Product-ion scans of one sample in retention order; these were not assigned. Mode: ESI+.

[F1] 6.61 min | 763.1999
strong (>30%): 763.198
medium (5-30%): 432.088 374.101 373.098 372.101 371.102 358.068 357.069 356.071 355.070
weak (<5%): 448.119 447.118 431.087 430.090

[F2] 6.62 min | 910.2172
strong (>30%): 875.182 429.086 371.101 355.071
medium (5-30%): 653.119 637.092 579.102 563.076 503.110 489.059 445.117 415.040 341.019 281.050

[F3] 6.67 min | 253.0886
strong (>30%): 195.036 116.968 59.063
medium (5-30%): 253.089 134.979
weak (<5%): 152.990 114.954 88.939

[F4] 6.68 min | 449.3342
strong (>30%): 449.329 59.063
medium (5-30%): 373.061 329.023 303.005 266.977 253.103 198.922 195.035 149.024 116.967
weak (<5%): 197.040 196.039 133.085

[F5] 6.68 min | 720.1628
strong (>30%): 720.162 625.087 475.003
medium (5-30%): 625.130 541.869 537.016 475.020 135.063
weak (<5%): 625.162 555.890 463.001 449.916 400.978 281.040

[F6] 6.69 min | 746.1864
strong (>30%): 746.185 355.070
medium (5-30%): 489.056 429.091 415.037 400.979 371.102 341.019 281.051
weak (<5%): 637.097 475.006 357.071 267.001 223.064

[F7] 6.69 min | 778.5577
strong (>30%): 579.534 445.119 429.089 371.101 355.069 341.018
medium (5-30%): 778.561 519.138 359.028 299.062 297.081 281.051 267.000 223.063

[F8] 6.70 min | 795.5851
strong (>30%): 579.533
medium (5-30%): 795.587 778.555

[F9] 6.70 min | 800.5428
strong (>30%): 800.549
medium (5-30%): 699.527 579.522 222.014
weak (<5%): 687.486 678.268 601.532 581.545 503.112 412.049 281.060 217.015 208.006 59.065

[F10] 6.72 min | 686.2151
strong (>30%): 686.213 371.100 355.070
medium (5-30%): 503.109 445.123 429.087 341.020 297.084 281.052 266.999 223.063
weak (<5%): 415.078 299.062 221.086

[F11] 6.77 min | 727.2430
strong (>30%): 727.233
medium (5-30%): 604.906 430.090 195.033 128.952 59.064
weak (<5%): 532.978 521.007 282.049

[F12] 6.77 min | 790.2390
strong (>30%): 790.248
medium (5-30%): 741.234 741.188 503.126 503.106 445.125 429.089 371.104 355.071 341.017 281.052 237.077
weak (<5%): 773.204 755.221

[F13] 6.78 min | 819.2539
strong (>30%): 819.251
medium (5-30%): 59.063
weak (<5%): 670.889 355.067

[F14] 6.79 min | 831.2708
strong (>30%): 831.267
medium (5-30%): 814.211 813.046 771.171 744.476 743.460 667.284 619.017 59.063
weak (<5%): 813.058 813.034 801.158 451.214 441.986

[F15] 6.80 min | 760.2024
strong (>30%): 760.200 445.121 429.089 371.102 355.071
medium (5-30%): 341.019 297.083 281.052 266.999 223.064
weak (<5%): 373.080 359.030 299.063 285.010

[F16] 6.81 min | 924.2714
strong (>30%): 924.265 889.230 445.119 429.088 371.100 355.069 341.018
medium (5-30%): 651.144 519.138 503.107 297.083 281.051 266.999 223.064

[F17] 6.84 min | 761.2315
strong (>30%): 446.122 430.091 372.104 371.103 356.072 355.072
medium (5-30%): 445.122 429.091 342.020 341.020 282.052 281.052 267.000 223.064

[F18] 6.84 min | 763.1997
strong (>30%): 763.199
medium (5-30%): 448.117 447.120 432.087 431.088 430.090 374.099 373.100 372.102 371.101 358.068 357.069 356.071 355.069

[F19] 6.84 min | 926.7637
strong (>30%): 891.231 447.120 445.121 431.086 430.090 429.089 373.100 372.102 371.102 357.068 356.070 355.070 341.018
medium (5-30%): 446.121

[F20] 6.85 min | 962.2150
strong (>30%): 768.154
medium (5-30%): 953.120 945.328 902.442 900.459 767.194 355.069 59.066
weak (<5%): 945.198 901.958 857.869 705.889

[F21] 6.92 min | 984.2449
strong (>30%): 984.235
medium (5-30%): 949.197 489.058 429.088 371.101 355.070
weak (<5%): 711.112 579.109 563.077 503.108 445.117 415.038 341.019 281.051

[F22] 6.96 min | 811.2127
strong (>30%): 811.210
medium (5-30%): 69.046
weak (<5%): 750.993 748.933 626.860 584.907 540.917 193.055 59.063

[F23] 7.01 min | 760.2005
strong (>30%): 760.201 371.101 355.071
medium (5-30%): 429.089 281.051 223.064
weak (<5%): 447.098 445.121 341.018 299.062 297.082 285.010 266.999 207.033

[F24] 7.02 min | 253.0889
strong (>30%): 195.036 116.968 59.063
medium (5-30%): 253.090 134.979
weak (<5%): 152.988 114.953 88.937

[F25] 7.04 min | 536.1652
strong (>30%): 536.164 503.106 281.051
medium (5-30%): 519.138 415.036 341.017 326.965 299.061 221.084 147.065
weak (<5%): 297.083 265.020 223.064 149.044

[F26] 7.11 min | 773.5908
strong (>30%): 762.598
medium (5-30%): 773.588 725.507 601.514 184.073
weak (<5%): 763.599 579.532 492.342

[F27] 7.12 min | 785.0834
strong (>30%): 785.080 725.506 601.514 579.531
medium (5-30%): 726.508 602.517 146.981
weak (<5%): 580.535 455.250

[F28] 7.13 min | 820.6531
strong (>30%): 762.596
medium (5-30%): 820.649 184.073

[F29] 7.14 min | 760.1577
strong (>30%): 429.087 371.102 355.070
medium (5-30%): 653.130 579.123 505.096 445.125 373.085 372.058 371.061 341.023 285.006 281.049 266.999

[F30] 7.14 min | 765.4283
strong (>30%): 580.537 185.077 184.074
medium (5-30%): 762.599 579.535 186.077
weak (<5%): 187.079

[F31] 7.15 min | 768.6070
strong (>30%): 768.610
medium (5-30%): 579.536 574.519
weak (<5%): 766.131 709.530 585.545 583.556 580.544 498.355 492.348 439.272 217.020

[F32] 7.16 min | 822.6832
strong (>30%): 764.606
medium (5-30%): 763.603 184.074
weak (<5%): 784.586 185.075

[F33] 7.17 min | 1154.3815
strong (>30%): 784.580 762.595
medium (5-30%): 1154.394 860.570 785.604 785.577 763.611 725.500 574.516
weak (<5%): 781.572 776.614 602.506 575.511 184.073

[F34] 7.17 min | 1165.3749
strong (>30%): 1165.373 784.578 613.598 612.591 611.590 610.589
medium (5-30%): 725.509 59.063
weak (<5%): 785.576 552.520 534.522

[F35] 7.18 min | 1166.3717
strong (>30%): 1166.383 785.582 784.581 613.595 612.593 611.588
medium (5-30%): 1046.415 786.585 782.066 614.602 614.465 611.622 610.593 535.527

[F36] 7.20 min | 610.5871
strong (>30%): 610.585 59.064
medium (5-30%): 534.523
weak (<5%): 608.630 552.533 264.269

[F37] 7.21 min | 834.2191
strong (>30%): 834.214
medium (5-30%): 445.117 429.089 371.101 355.070 341.017 281.051
weak (<5%): 519.141 503.104 447.100 299.061 297.081 266.999 223.064

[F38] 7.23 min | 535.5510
strong (>30%): 265.272 264.269
medium (5-30%): 517.517 505.519 283.283 282.279 253.271 252.268

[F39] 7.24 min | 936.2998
strong (>30%): 936.302 901.269 742.532
medium (5-30%): 742.496 505.103
weak (<5%): 885.240 699.522 504.100 283.057 184.076

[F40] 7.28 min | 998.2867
strong (>30%): 998.284 963.249 503.107 445.119 429.088 371.101 355.070
medium (5-30%): 519.138 415.037 341.018 297.083 281.051 266.999 223.064

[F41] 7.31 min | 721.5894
strong (>30%): 580.536
medium (5-30%): 579.534

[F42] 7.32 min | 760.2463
strong (>30%): 445.123 429.088 371.103 355.070 281.050
medium (5-30%): 601.531 579.533 519.150 371.059 359.035 341.018 297.084 267.001 207.035

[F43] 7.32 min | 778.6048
strong (>30%): 778.600 579.531
medium (5-30%): 720.554
weak (<5%): 743.620 593.558 59.061

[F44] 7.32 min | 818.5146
strong (>30%): 758.498
medium (5-30%): 818.519 776.520 741.189 715.455 371.103
weak (<5%): 776.495 503.108 488.248 445.205 429.087 355.072 281.053

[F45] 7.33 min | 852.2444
strong (>30%): 852.246 371.102
medium (5-30%): 445.120 429.094 355.069 341.020 281.053
weak (<5%): 849.505 415.048 343.021 297.081 267.000 223.063 207.032

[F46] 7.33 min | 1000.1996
strong (>30%): 965.247 505.105 447.118 446.121 445.120 431.087 430.090 429.089 373.100 372.102 371.101 357.068 356.071 355.070

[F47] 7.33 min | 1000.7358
strong (>30%): 965.249 447.119 445.119 431.086 430.089 429.088 373.100 372.102 371.102 357.069 356.071 355.070 341.017 281.052

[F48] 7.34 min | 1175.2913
strong (>30%): 1175.286 195.036
medium (5-30%): 1153.265
weak (<5%): 764.534 116.969

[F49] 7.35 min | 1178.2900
strong (>30%): 1178.297 195.036
medium (5-30%): 1143.279 196.040 116.968
weak (<5%): 1156.280 1116.533 1116.452 850.513

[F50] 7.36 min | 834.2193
strong (>30%): 834.217 445.120 429.089 371.102 355.070
medium (5-30%): 519.138 341.018 297.082 281.051 266.999 223.063
weak (<5%): 503.107 447.098 299.062

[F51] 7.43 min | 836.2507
strong (>30%): 447.117 446.120 445.119 431.086 429.088 373.099 372.102 371.101 357.068 356.070 355.070
medium (5-30%): 430.089 341.018 281.051

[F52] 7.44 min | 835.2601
strong (>30%): 446.121 445.120 430.089 429.089 372.103 371.102 356.071 355.070
medium (5-30%): 342.018 341.018 282.051 281.051 266.999 223.064

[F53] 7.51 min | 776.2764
strong (>30%): 447.120 445.122 431.086 429.088 373.100 372.102 371.102 357.068 356.072 355.070 341.017
medium (5-30%): 446.121 430.088 281.052

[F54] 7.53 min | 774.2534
strong (>30%): 774.252 371.102 355.068
medium (5-30%): 445.121 429.086 341.019 297.080 281.050
weak (<5%): 519.145 519.128 415.044 267.001 223.063 221.084

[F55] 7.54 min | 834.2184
strong (>30%): 834.219
medium (5-30%): 445.119 429.089 371.101 355.069 341.017 281.051
weak (<5%): 503.104 447.099 359.029 299.061 297.082 266.999 223.063

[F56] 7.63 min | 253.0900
strong (>30%): 195.036 116.968 59.063
medium (5-30%): 253.089 134.979
weak (<5%): 152.989 114.953 88.937

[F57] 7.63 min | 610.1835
strong (>30%): 610.184 355.070
medium (5-30%): 415.036 400.985 281.051 266.998 221.084
weak (<5%): 577.128 489.055 371.101 326.965 299.061 285.009 147.065

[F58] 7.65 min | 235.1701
strong (>30%): 235.168 179.105
medium (5-30%): 217.016 193.021 175.010 174.087 157.002 98.976 57.077
weak (<5%): 114.950

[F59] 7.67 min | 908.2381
strong (>30%): 908.234 371.101
medium (5-30%): 445.118 429.087 355.069 341.017 281.050
weak (<5%): 519.137 503.107 359.029 299.061 297.082 266.999 223.064

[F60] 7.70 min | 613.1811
strong (>30%): 613.180
medium (5-30%): 358.068 357.067 356.070
weak (<5%): 418.033 403.983 355.072 283.050 282.053 281.048 268.000 267.000 222.084 221.083

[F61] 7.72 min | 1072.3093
strong (>30%): 1072.300 1037.265 503.106 445.118 429.087 371.100 355.069
medium (5-30%): 1021.235 577.124 519.137 415.036 341.018 297.083 281.051

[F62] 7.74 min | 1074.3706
strong (>30%): 1039.267 447.119 446.121 445.120 431.087 430.090 429.089 373.100 372.103 371.102 357.069 356.072 355.070
medium (5-30%): 281.051

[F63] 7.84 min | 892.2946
strong (>30%): 892.295
medium (5-30%): 815.215 445.119 429.086 371.100 355.070 281.052
weak (<5%): 830.497 577.123 503.105 415.036 373.075 341.021 207.035

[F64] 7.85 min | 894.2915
strong (>30%): 894.283 355.069
medium (5-30%): 834.419 817.205 563.083 505.093 503.109 447.115 431.088 429.085 371.101 357.070 341.019 281.052

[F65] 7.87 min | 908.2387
strong (>30%): 908.235 445.120 429.089 371.102 355.070
medium (5-30%): 519.138 503.107 341.019 299.061 297.083 281.052 266.999 223.064
weak (<5%): 359.029

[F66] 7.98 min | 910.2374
strong (>30%): 910.234
medium (5-30%): 447.118 446.120 445.120 431.087 429.088 373.099 372.102 371.101 357.068 356.071 355.070
weak (<5%): 341.018 281.051

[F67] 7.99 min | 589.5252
strong (>30%): 589.532 395.070 59.064
medium (5-30%): 529.150 420.966 227.169 222.889
weak (<5%): 554.506 222.785 201.042

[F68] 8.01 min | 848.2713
strong (>30%): 848.272 371.100
medium (5-30%): 519.140 445.120 429.087 355.070 341.016 281.051
weak (<5%): 503.101 359.022 299.061 297.079 266.997 223.065

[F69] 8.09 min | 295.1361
strong (>30%): 237.082 195.037 116.968
medium (5-30%): 295.137 134.977
weak (<5%): 88.940 59.062

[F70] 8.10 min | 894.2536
strong (>30%): 894.259
medium (5-30%): 445.124 429.098 429.085 371.103 355.072 341.024 297.085
weak (<5%): 831.498 415.039 359.021 341.054 299.065 281.049

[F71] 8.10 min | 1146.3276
strong (>30%): 1146.321 1111.286 445.119 429.088 371.101 355.070
medium (5-30%): 1095.255 577.125 519.138 503.107 341.018 297.083 281.052 221.085

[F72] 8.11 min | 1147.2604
strong (>30%): 1112.287 446.122 445.120 430.090 429.088 372.103 371.101 356.071 355.070
medium (5-30%): 519.138 504.108 503.107 341.018 281.051

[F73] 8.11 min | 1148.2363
strong (>30%): 1113.285 447.118 445.120 431.087 430.090 429.088 373.100 372.102 371.101 356.071 355.070
medium (5-30%): 503.107 446.121 357.069

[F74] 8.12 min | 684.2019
strong (>30%): 684.203 429.089 341.019
medium (5-30%): 400.985 359.028 355.071 281.052 221.085
weak (<5%): 489.058 295.104 266.999 225.042 207.032 147.065

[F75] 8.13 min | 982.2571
strong (>30%): 982.258
medium (5-30%): 445.121 429.090 371.102 355.071 341.019
weak (<5%): 519.141 503.110 415.039 299.062 297.083 281.052 267.000 223.064

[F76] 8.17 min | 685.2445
strong (>30%): 430.090 429.089 356.071 355.071 342.019 341.018
medium (5-30%): 401.984 360.029 359.029 282.052 281.052 222.085 221.085 207.032

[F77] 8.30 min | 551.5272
strong (>30%): 478.422 477.424 422.361 421.361
medium (5-30%): 534.481 420.363 169.074 168.074 152.067 151.063 150.063 149.059 108.056 107.052

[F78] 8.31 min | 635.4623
strong (>30%): 553.460
medium (5-30%): 575.437

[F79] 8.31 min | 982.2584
strong (>30%): 982.253 445.120 371.101 355.070
medium (5-30%): 519.137 503.108 429.089 341.018 281.051
weak (<5%): 415.034 299.061 297.083 266.999 223.064

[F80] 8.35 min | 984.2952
strong (>30%): 447.118 446.121 445.120 431.087 429.089 373.100 372.103 371.102 357.069 356.071 355.071
medium (5-30%): 430.090 341.019 281.052

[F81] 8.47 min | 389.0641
strong (>30%): 195.036 116.968
medium (5-30%): 389.059 371.052
weak (<5%): 353.051 329.018 328.993 302.968 152.989 134.978

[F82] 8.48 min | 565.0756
strong (>30%): 371.053
medium (5-30%): 329.010 268.949 195.035
weak (<5%): 565.073 502.901 310.999

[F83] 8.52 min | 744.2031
strong (>30%): 744.205
medium (5-30%): 503.109 429.088 415.033 355.071 341.020 281.051
weak (<5%): 741.792 474.994 460.956 326.967 299.064 221.082 147.066

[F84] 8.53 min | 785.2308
strong (>30%): 785.233
medium (5-30%): 740.907 725.017 724.879 705.296 686.835 680.927 540.912 455.027 59.062
weak (<5%): 680.969 664.895 662.834 620.905

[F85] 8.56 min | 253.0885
strong (>30%): 195.036 116.968 59.063
medium (5-30%): 253.090 134.978
weak (<5%): 152.989 114.953 88.937

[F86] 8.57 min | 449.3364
strong (>30%): 449.338 195.039 59.063
medium (5-30%): 431.894 391.141 388.937 345.001 329.000 326.862 254.094 241.027 217.015 116.971
weak (<5%): 360.980

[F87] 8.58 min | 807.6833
strong (>30%): 807.682
medium (5-30%): 772.435 744.468 722.463 696.305
weak (<5%): 772.624 744.443 743.769 614.267 520.364 486.285 444.041 430.014 59.060

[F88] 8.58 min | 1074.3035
strong (>30%): 1074.298
medium (5-30%): 445.121 429.090 371.101 355.070
weak (<5%): 1039.269 519.135 503.102 415.037 357.057 341.019 281.050 267.000 223.061

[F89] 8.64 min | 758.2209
strong (>30%): 758.219 503.107 429.089 415.037 355.070 341.018 281.051
medium (5-30%): 359.028 326.966 299.062 295.103 221.084 207.032 147.066

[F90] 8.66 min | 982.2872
strong (>30%): 982.280
medium (5-30%): 445.122 429.090 371.100 355.070 341.016 281.051
weak (<5%): 519.121 503.103 415.061 359.024 299.077 297.078 267.001

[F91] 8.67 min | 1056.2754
strong (>30%): 1056.274 371.102
medium (5-30%): 519.139 445.121 429.089 355.071 341.018 281.051
weak (<5%): 1052.875 503.107 299.062 297.083 266.999 223.064

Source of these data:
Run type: standard
Method: positive ion mode
Material: lipid standards
Dataset: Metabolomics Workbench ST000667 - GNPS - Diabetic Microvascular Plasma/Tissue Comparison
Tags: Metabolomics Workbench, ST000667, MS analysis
